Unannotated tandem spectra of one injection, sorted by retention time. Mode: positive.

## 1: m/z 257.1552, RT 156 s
(101.0603, 14),
(103.0761, 14),
(107.0889, 13),
(109.1001, 9),
(111.0795, 26),
(112.1214, 9),
(117.0937, 12),
(123.1193, 10),
(128.1050, 20),
(129.0652, 45),
(130.0494, 100),
(138.0697, 9),
(147.0747, 60),
(148.0791, 11),
(149.1286, 18),
(154.1308, 10),
(159.1352, 12),
(167.1436, 16),
(189.0864, 9),
(207.1395, 9),
(214.0696, 9),
(225.1734, 12)

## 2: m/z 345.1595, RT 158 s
(105.0326, 42),
(114.1048, 21),
(123.1193, 21),
(140.0467, 44),
(155.0726, 21),
(163.0746, 100),
(164.0779, 24),
(181.0475, 82),
(185.1621, 36),
(211.1405, 25),
(214.1597, 23),
(215.1647, 23),
(239.0937, 24),
(255.0640, 22),
(280.0822, 26),
(305.0751, 22),
(307.1286, 31),
(312.2845, 23),
(326.0902, 28),
(330.8610, 27),
(334.1164, 22),
(334.2690, 22)

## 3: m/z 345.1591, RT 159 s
(105.0310, 29),
(106.0381, 19),
(139.0315, 21),
(140.0437, 18),
(155.0751, 18),
(161.0335, 23),
(163.0743, 100),
(171.0310, 19),
(181.0476, 32),
(182.0497, 34),
(186.1724, 20),
(206.0592, 19),
(230.1530, 18),
(236.0751, 20),
(242.1746, 19),
(248.1169, 21),
(263.1024, 19),
(274.0955, 21),
(289.1480, 19),
(317.2650, 19),
(325.0930, 21),
(341.8466, 21)

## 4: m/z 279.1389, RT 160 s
(125.0949, 20),
(145.0664, 12),
(151.0466, 16),
(152.0340, 12),
(169.0574, 100),
(170.0642, 17),
(172.0831, 12),
(178.0967, 13),
(199.0787, 12),
(205.1128, 13),
(211.0740, 25),
(216.1076, 14),
(219.1078, 13),
(225.1495, 22),
(226.0964, 12),
(234.0815, 13),
(234.1150, 12),
(237.0908, 20),
(238.0915, 19),
(239.0870, 14),
(259.9963, 12),
(263.1155, 12)

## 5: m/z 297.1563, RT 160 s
(117.0909, 10),
(135.1151, 9),
(137.1309, 6),
(145.1263, 6),
(154.0760, 7),
(189.1314, 10),
(207.0924, 9),
(211.0701, 8),
(225.0840, 8),
(226.0752, 7),
(237.0873, 11),
(239.0879, 39),
(240.2385, 7),
(241.0910, 8),
(249.0761, 7),
(254.0805, 7),
(257.2469, 100),
(258.2515, 14),
(269.0793, 7),
(275.2593, 19),
(276.2580, 7),
(279.1347, 11)

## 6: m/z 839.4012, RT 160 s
(111.0803, 27),
(126.0529, 6),
(129.0646, 23),
(130.0483, 10),
(131.0524, 7),
(136.0517, 9),
(169.0658, 11),
(203.0310, 8),
(242.1498, 7),
(249.1012, 7),
(257.1486, 100),
(258.1500, 8),
(265.1638, 7),
(279.1306, 11),
(289.1757, 10),
(399.1844, 7),
(463.1579, 7),
(549.1534, 9),
(606.7182, 7),
(652.6589, 7),
(671.3810, 7),
(758.4355, 7)

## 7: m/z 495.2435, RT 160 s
(152.0349, 7),
(153.0564, 7),
(169.0518, 7),
(181.0539, 9),
(197.0920, 7),
(211.0743, 21),
(213.0439, 7),
(225.0936, 8),
(253.0801, 8),
(267.1581, 8),
(279.0583, 9),
(279.1296, 100),
(280.1380, 17),
(281.1369, 13),
(286.1705, 8),
(297.1449, 10),
(298.1483, 8),
(315.1617, 11),
(386.1651, 8),
(442.1076, 10),
(481.3726, 7),
(493.2787, 8)

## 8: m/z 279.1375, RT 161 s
(114.0921, 6),
(120.0437, 7),
(121.1003, 6),
(123.0443, 6),
(147.0409, 6),
(151.0468, 17),
(152.0327, 26),
(159.0742, 6),
(169.0573, 100),
(170.0469, 12),
(173.0767, 6),
(174.0824, 9),
(181.0459, 7),
(217.1068, 8),
(225.0907, 15),
(234.1074, 12),
(239.0937, 9),
(260.1586, 6),
(261.1261, 8),
(261.1807, 6),
(262.1057, 10),
(263.1143, 12)

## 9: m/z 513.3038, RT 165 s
(111.0803, 28),
(129.0653, 53),
(130.0507, 5),
(130.0671, 5),
(147.0788, 5),
(181.0490, 7),
(240.1208, 10),
(257.1494, 100),
(258.1519, 17)

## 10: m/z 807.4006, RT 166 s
(192.0710, 8),
(210.0557, 6),
(210.0802, 8),
(228.0946, 9),
(246.0992, 8),
(251.1071, 31),
(252.1033, 11),
(257.1490, 17),
(269.1158, 39),
(270.1201, 10),
(278.0198, 6),
(287.1270, 33),
(314.0825, 6),
(319.1363, 7),
(337.1436, 7),
(369.0163, 6),
(423.1578, 12),
(551.2381, 100),
(551.7356, 9),
(552.2444, 39),
(553.2429, 11),
(554.2427, 19)

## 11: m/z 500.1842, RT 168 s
(139.0363, 9),
(140.0461, 8),
(153.0533, 11),
(165.1314, 8),
(171.0665, 8),
(181.0497, 100),
(182.0503, 19),
(191.1425, 8),
(199.0602, 9),
(200.0612, 8),
(201.0643, 12),
(209.1273, 10),
(239.0919, 12),
(267.0776, 8),
(281.1336, 8),
(283.1497, 27),
(297.2332, 8),
(311.3026, 10),
(325.0907, 9),
(343.0980, 31),
(344.1049, 17),
(411.0816, 11)

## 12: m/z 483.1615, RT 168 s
(103.0399, 7),
(108.0179, 7),
(110.0366, 9),
(123.0378, 8),
(132.0604, 8),
(140.0462, 8),
(151.0371, 11),
(153.0535, 11),
(159.8325, 7),
(181.0486, 100),
(191.0820, 8),
(199.0556, 17),
(200.0611, 11),
(231.0647, 29),
(239.0815, 7),
(249.0725, 12),
(325.0880, 21),
(342.0859, 7),
(343.1003, 30),
(441.1870, 10),
(451.1795, 8),
(466.2365, 8)

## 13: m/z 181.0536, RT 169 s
(97.9679, 59),
(99.9415, 54),
(116.9813, 46),
(121.1026, 66),
(123.9724, 56),
(136.0750, 54),
(138.0298, 46),
(141.0290, 54),
(147.1115, 56),
(151.0781, 54),
(152.0596, 49),
(153.0521, 49),
(163.9427, 51),
(166.0294, 54),
(167.9717, 61),
(171.0656, 100)

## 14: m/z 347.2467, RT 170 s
(137.0565, 9),
(163.0756, 11),
(175.0771, 4),
(179.0506, 3),
(185.1151, 100),
(186.1176, 14),
(187.1208, 4),
(269.1463, 3),
(275.1203, 4),
(295.1263, 4),
(311.2071, 3)

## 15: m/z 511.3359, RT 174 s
(109.0254, 8),
(110.0366, 10),
(110.0699, 8),
(110.9729, 8),
(123.0421, 8),
(137.0577, 9),
(181.0491, 44),
(199.0640, 12),
(265.0700, 9),
(265.1399, 9),
(267.1550, 100),
(268.1597, 27),
(280.0889, 9),
(283.1029, 9),
(321.1119, 8),
(331.1974, 8),
(335.1354, 10),
(343.0999, 20),
(389.6729, 8),
(431.1489, 9),
(433.1782, 10),
(507.4885, 8)

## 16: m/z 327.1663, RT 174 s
(93.0735, 10),
(95.0862, 11),
(101.0976, 13),
(103.0561, 11),
(107.0693, 30),
(109.1014, 12),
(122.0370, 16),
(123.1179, 19),
(131.0481, 12),
(133.0631, 10),
(137.0618, 49),
(163.0757, 38),
(163.1322, 100),
(164.0768, 18),
(164.1354, 16),
(267.2652, 30),
(268.2712, 10),
(285.2766, 93),
(286.2796, 24),
(295.1332, 20),
(303.2869, 13),
(325.1956, 13)

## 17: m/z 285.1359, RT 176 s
(103.0763, 9),
(131.1054, 18),
(132.1037, 9),
(139.1112, 9),
(140.1190, 10),
(155.1097, 10),
(157.0695, 10),
(169.1253, 11),
(185.1268, 9),
(195.1792, 11),
(202.1073, 13),
(205.1213, 12),
(219.1696, 10),
(220.0329, 11),
(223.2041, 9),
(225.1882, 9),
(228.0374, 9),
(245.1476, 9),
(246.0387, 9),
(249.0900, 11),
(259.2947, 15),
(283.1130, 100)

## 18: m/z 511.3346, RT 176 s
(138.0370, 6),
(145.0017, 5),
(181.0470, 8),
(190.0252, 4),
(207.1365, 5),
(229.0714, 5),
(234.0237, 4),
(241.0959, 6),
(249.1453, 7),
(265.1346, 4),
(267.1563, 100),
(267.2061, 10),
(268.1577, 14),
(269.1605, 7),
(385.6837, 5),
(396.0920, 5),
(410.9360, 5),
(423.1689, 4),
(431.1693, 5),
(453.1617, 4),
(462.7002, 5),
(502.1502, 5)

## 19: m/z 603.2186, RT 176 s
(108.9962, 67),
(189.1656, 69),
(190.0635, 69),
(205.0862, 100),
(211.0636, 67),
(227.0508, 58),
(235.0910, 64),
(245.0729, 58),
(249.0447, 69),
(267.1130, 83),
(267.1553, 69),
(275.0574, 67),
(348.1129, 64),
(463.9283, 61),
(490.6952, 69),
(494.4016, 81),
(496.4150, 67),
(519.1002, 72),
(529.6121, 64),
(551.5120, 69),
(569.5630, 75),
(600.1877, 67)

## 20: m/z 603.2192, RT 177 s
(103.0554, 44),
(170.0055, 44),
(197.0764, 50),
(205.0872, 100),
(217.0380, 54),
(217.0878, 52),
(221.0219, 50),
(232.1237, 50),
(238.0495, 44),
(250.0906, 42),
(253.0864, 44),
(267.1057, 48),
(309.1653, 52),
(341.1485, 44),
(356.1302, 42),
(365.1136, 50),
(401.1571, 56),
(402.1732, 44),
(404.2531, 50),
(519.1683, 52),
(598.7816, 52),
(601.2068, 44)

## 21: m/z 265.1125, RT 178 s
(95.0867, 11),
(111.1174, 11),
(115.0536, 20),
(117.0702, 22),
(125.0963, 11),
(127.0514, 11),
(129.0641, 11),
(139.0733, 11),
(145.0649, 15),
(156.0599, 18),
(173.0579, 90),
(174.0642, 15),
(175.0429, 19),
(190.0609, 66),
(203.0694, 25),
(205.0863, 100),
(206.0919, 21),
(212.8786, 11),
(217.0861, 44),
(223.0946, 15),
(227.1309, 12),
(263.1275, 25)

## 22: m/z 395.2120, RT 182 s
(123.0399, 11),
(133.0836, 10),
(162.0899, 10),
(167.0688, 19),
(185.1107, 13),
(199.1237, 13),
(202.1087, 11),
(209.1186, 11),
(211.0984, 12),
(227.1438, 10),
(261.1326, 11),
(284.8706, 17),
(316.2567, 10),
(321.2687, 12),
(323.9219, 11),
(336.0891, 18),
(339.1357, 12),
(362.1777, 10),
(370.1669, 16),
(370.6796, 11),
(375.1832, 14),
(393.1874, 100)

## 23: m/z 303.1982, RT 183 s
(101.0727, 9),
(104.0635, 5),
(129.0652, 24),
(130.0495, 100),
(139.1123, 14),
(141.0974, 6),
(147.0752, 43),
(148.0760, 9),
(156.1371, 22),
(169.1202, 6),
(174.1471, 9),
(176.0227, 6),
(197.1172, 9),
(209.1152, 14),
(240.1646, 11),
(252.1764, 6),
(267.1599, 24),
(268.1552, 35),
(269.1584, 10),
(285.1792, 38),
(285.2799, 10),
(286.1769, 13)

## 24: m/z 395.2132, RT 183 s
(123.0487, 51),
(124.1162, 33),
(149.0250, 33),
(169.1254, 36),
(177.0899, 34),
(182.1525, 29),
(183.1089, 29),
(193.1597, 27),
(200.1743, 29),
(214.9955, 29),
(232.7512, 51),
(233.0728, 30),
(259.1188, 49),
(263.0734, 36),
(272.1393, 36),
(312.2212, 30),
(336.1290, 30),
(339.2161, 30),
(340.2751, 33),
(346.0019, 40),
(348.2466, 36),
(393.1897, 100)

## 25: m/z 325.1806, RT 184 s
(101.0616, 7),
(109.1052, 9),
(111.1165, 15),
(137.0592, 8),
(149.1367, 7),
(151.0478, 7),
(157.1179, 7),
(185.1485, 8),
(198.1178, 7),
(201.1854, 8),
(213.8834, 9),
(265.2499, 8),
(267.2702, 12),
(271.1248, 7),
(285.2784, 100),
(286.2803, 11),
(287.2951, 7),
(303.2910, 31),
(304.2918, 15),
(308.1468, 8),
(311.2770, 8),
(323.1458, 10)

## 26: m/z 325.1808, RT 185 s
(95.0867, 7),
(111.1175, 6),
(143.1452, 7),
(144.0673, 7),
(153.1254, 8),
(157.0148, 7),
(159.1183, 6),
(167.1803, 6),
(179.1780, 6),
(185.1161, 6),
(247.2394, 9),
(267.2680, 19),
(280.1492, 7),
(285.2781, 100),
(286.2819, 22),
(303.2888, 9),
(304.2978, 10),
(308.1504, 14),
(309.1534, 8),
(309.9386, 7),
(323.1447, 8),
(323.1750, 14)

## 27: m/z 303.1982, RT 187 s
(102.0568, 14),
(129.0657, 56),
(130.0495, 100),
(139.1119, 39),
(143.0862, 7),
(147.0748, 88),
(148.0868, 13),
(156.1382, 19),
(174.1506, 13),
(191.0627, 7),
(192.0064, 8),
(207.0966, 7),
(249.1829, 8),
(261.1904, 7),
(267.1634, 19),
(268.1536, 35),
(269.1529, 14),
(285.1825, 39),
(285.2804, 15),
(286.1788, 8),
(289.0738, 7),
(289.1583, 7)

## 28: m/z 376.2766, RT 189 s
(95.0828, 56),
(103.0580, 59),
(111.0776, 54),
(145.0470, 100),
(157.1219, 64),
(177.0318, 51),
(199.0648, 54),
(203.1387, 56),
(243.1502, 49),
(287.0862, 54),
(295.1800, 51),
(299.0576, 44),
(311.9298, 56),
(317.2545, 67),
(325.2220, 49),
(327.2581, 54),
(329.9395, 56),
(336.2567, 67),
(345.1224, 51),
(355.1967, 49),
(359.1458, 56),
(374.2590, 92)

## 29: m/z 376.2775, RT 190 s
(92.0616, 15),
(93.0696, 15),
(143.1024, 15),
(145.0494, 29),
(155.1380, 20),
(163.0709, 13),
(164.0193, 13),
(181.0888, 13),
(189.0536, 16),
(211.1301, 15),
(239.0844, 15),
(269.8300, 16),
(281.0846, 16),
(305.0542, 14),
(325.0033, 13),
(328.2623, 19),
(332.1278, 13),
(359.2022, 17),
(359.8317, 13),
(359.9185, 13),
(374.1978, 14),
(374.2524, 100)

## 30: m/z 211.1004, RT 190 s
(101.0256, 4),
(105.0331, 69),
(106.0356, 8),
(107.0827, 5),
(123.0421, 4),
(127.1087, 5),
(147.0366, 5),
(149.0595, 100),
(149.1027, 5),
(150.0630, 20),
(163.1522, 7),
(169.0814, 5),
(173.1358, 5),
(181.9245, 5),
(188.0653, 5),
(195.1040, 5),
(197.0139, 5),
(209.0754, 7)

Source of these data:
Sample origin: Homo sapiens
MS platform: maXis
Material: skin swab
Project: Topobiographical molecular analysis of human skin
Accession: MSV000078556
